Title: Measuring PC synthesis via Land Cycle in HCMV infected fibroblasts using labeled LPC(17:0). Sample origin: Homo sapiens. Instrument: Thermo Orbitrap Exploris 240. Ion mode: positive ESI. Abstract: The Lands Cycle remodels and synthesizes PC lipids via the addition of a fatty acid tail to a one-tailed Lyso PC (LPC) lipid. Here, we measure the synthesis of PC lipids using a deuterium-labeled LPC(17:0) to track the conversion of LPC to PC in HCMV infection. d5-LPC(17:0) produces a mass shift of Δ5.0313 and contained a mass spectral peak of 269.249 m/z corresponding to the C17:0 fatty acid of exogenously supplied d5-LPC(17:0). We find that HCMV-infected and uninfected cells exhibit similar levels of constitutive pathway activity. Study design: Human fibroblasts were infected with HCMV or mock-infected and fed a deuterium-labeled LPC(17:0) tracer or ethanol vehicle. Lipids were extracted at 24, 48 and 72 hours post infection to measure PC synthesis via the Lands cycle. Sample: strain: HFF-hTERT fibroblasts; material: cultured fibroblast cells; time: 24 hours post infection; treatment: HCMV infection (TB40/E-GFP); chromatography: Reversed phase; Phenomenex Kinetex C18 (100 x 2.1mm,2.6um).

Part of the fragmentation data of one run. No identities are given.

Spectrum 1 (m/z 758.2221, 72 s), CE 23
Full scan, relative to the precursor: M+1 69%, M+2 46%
149.045 (11.3) 221.085 (15.6) 239.095 (27.5) 281.051 (30.6) 299.062 (100.0) 355.070 (41.7) 359.029 (32.7) 415.037 (35.9) 429.089 (59.9) 503.107 (55.4)

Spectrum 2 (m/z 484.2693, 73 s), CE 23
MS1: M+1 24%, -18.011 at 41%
56.995 (76.5) 59.036 (70.1) 89.060 (82.8) 138.913 (75.9) 212.015 (73.9) 398.896 (89.4) 467.360 (100.0)

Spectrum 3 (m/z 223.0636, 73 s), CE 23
56.926 (12.8) 63.988 (9.1) 67.925 (10.5) 131.931 (11.3) 174.148 (13.1) 197.788 (10.5) 223.064 (100.0)

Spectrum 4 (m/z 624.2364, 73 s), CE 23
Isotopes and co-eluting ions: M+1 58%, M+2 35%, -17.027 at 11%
67.971 (90.2) 253.820 (100.0) 269.891 (90.3) 431.444 (95.3) 468.505 (88.2)

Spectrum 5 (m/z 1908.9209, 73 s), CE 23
174.793 (89.6) 202.526 (78.9) 374.396 (100.0) 391.924 (87.1) 455.693 (91.7) 477.876 (99.0) 797.347 (86.7) 1230.825 (98.2) 1621.876 (93.6) 1904.745 (98.1)

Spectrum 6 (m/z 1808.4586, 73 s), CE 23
163.435 (88.1) 222.181 (83.0) 333.238 (93.4) 571.173 (98.5) 1549.904 (100.0)

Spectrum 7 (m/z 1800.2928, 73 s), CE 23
239.161 (84.0) 251.635 (84.5) 344.582 (88.9) 403.770 (82.0) 495.513 (100.0) 623.610 (98.9) 905.218 (88.9) 1013.903 (83.4) 1387.514 (88.8) 1747.873 (82.4)

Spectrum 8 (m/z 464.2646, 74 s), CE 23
106.983 (94.7) 147.105 (79.6) 167.134 (92.0) 276.058 (92.9) 336.916 (97.6) 456.322 (100.0)

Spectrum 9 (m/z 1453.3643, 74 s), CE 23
183.051 (91.5) 264.315 (76.4) 298.731 (77.1) 301.776 (96.0) 338.819 (87.9) 932.853 (88.3) 1376.541 (100.0)

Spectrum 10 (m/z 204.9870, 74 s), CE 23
52.053 (10.0) 88.978 (14.1) 135.993 (11.9) 196.800 (10.6) 204.987 (100.0)

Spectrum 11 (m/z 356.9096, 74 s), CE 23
72.065 (86.3) 82.068 (83.6) 158.081 (91.0) 215.134 (85.0) 226.951 (85.1) 287.006 (100.0)

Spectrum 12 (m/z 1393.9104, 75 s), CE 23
183.134 (80.9) 290.853 (82.6) 361.329 (100.0) 642.384 (88.8) 704.280 (92.0) 1078.638 (89.4) 1200.907 (99.5)

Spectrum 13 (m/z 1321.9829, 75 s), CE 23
202.089 (100.0) 215.895 (68.2) 646.101 (60.3) 648.703 (58.1) 861.812 (58.9) 1075.072 (60.7) 1321.984 (73.8)

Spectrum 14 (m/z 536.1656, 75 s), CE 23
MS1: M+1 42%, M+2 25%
121.923 (21.4) 229.205 (20.8) 257.071 (21.1) 280.723 (24.7) 281.051 (24.5) 299.062 (100.0) 415.036 (54.8) 507.512 (20.4) 509.882 (18.6)

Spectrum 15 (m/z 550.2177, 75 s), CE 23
197.252 (79.4) 230.916 (85.5) 245.210 (87.4) 299.048 (82.0) 305.329 (89.2) 308.171 (100.0) 538.748 (94.6)

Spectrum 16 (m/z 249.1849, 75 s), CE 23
62.007 (16.9) 88.978 (21.7) 108.998 (19.9) 109.988 (18.2) 249.184 (100.0)

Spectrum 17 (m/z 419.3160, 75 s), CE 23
88.565 (100.0) 93.929 (80.6) 102.221 (88.0) 204.906 (95.9) 353.052 (95.8)

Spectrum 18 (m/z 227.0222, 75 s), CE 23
147.911 (100.0) 163.923 (82.7) 176.134 (92.2) 182.150 (86.9) 210.186 (97.6) 213.262 (81.3) 213.880 (86.3)

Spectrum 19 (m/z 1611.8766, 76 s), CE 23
152.933 (86.8) 163.763 (84.7) 274.908 (84.2) 311.551 (83.4) 422.286 (82.4) 557.331 (83.5) 582.886 (79.4) 607.882 (100.0) 692.874 (78.6) 754.484 (97.0)

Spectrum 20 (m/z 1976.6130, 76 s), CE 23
151.927 (92.9) 209.555 (93.7) 283.704 (76.4) 294.112 (88.2) 516.845 (100.0) 1097.029 (89.1)

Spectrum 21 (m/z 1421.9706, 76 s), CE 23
202.090 (24.5) 217.827 (19.0) 295.952 (19.3) 298.077 (23.7) 606.136 (20.0) 626.512 (21.1) 671.934 (20.6) 786.512 (19.4) 1123.606 (26.7) 1421.984 (100.0)

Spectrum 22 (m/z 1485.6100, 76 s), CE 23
228.934 (100.0) 313.978 (88.3) 351.099 (96.7) 456.100 (82.9) 648.478 (97.8) 1067.091 (86.2)

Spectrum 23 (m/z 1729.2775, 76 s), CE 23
193.054 (100.0) 214.164 (88.7) 236.174 (77.2) 238.614 (85.5) 446.895 (99.7) 450.010 (93.7) 462.763 (94.7) 676.845 (96.2) 1569.879 (96.5)

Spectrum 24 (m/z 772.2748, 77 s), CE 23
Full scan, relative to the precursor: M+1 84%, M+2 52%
83.066 (86.2) 180.134 (84.7) 392.367 (100.0) 577.478 (82.8)

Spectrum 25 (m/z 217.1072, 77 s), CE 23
84.914 (15.8) 129.950 (13.7) 155.070 (16.9) 161.155 (13.2) 217.106 (100.0)

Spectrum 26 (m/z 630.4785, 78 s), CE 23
68.069 (68.1) 73.052 (66.4) 176.161 (73.2) 222.213 (83.3) 227.939 (100.0) 287.040 (72.3) 290.927 (69.7) 397.457 (65.2) 534.211 (85.0)

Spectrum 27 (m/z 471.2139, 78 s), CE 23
73.068 (15.5) 114.969 (15.1) 224.185 (12.9) 260.940 (14.8) 275.732 (14.6) 324.816 (14.8) 471.214 (100.0)

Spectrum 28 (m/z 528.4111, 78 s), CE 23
69.916 (90.3) 75.060 (100.0) 159.954 (81.5) 177.058 (94.1) 311.812 (82.9) 358.178 (83.3)

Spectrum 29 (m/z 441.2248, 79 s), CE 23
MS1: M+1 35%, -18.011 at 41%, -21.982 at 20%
50.411 (4.2) 52.593 (4.6) 106.843 (4.1) 126.914 (4.1) 197.303 (3.9) 212.828 (4.2) 441.225 (100.0)

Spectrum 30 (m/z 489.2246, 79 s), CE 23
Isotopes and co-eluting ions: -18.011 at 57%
86.072 (7.3) 87.004 (8.1) 129.173 (7.1) 156.023 (7.0) 195.895 (7.4) 321.289 (7.7) 340.171 (7.4) 359.856 (7.3) 400.986 (7.4) 489.225 (100.0)
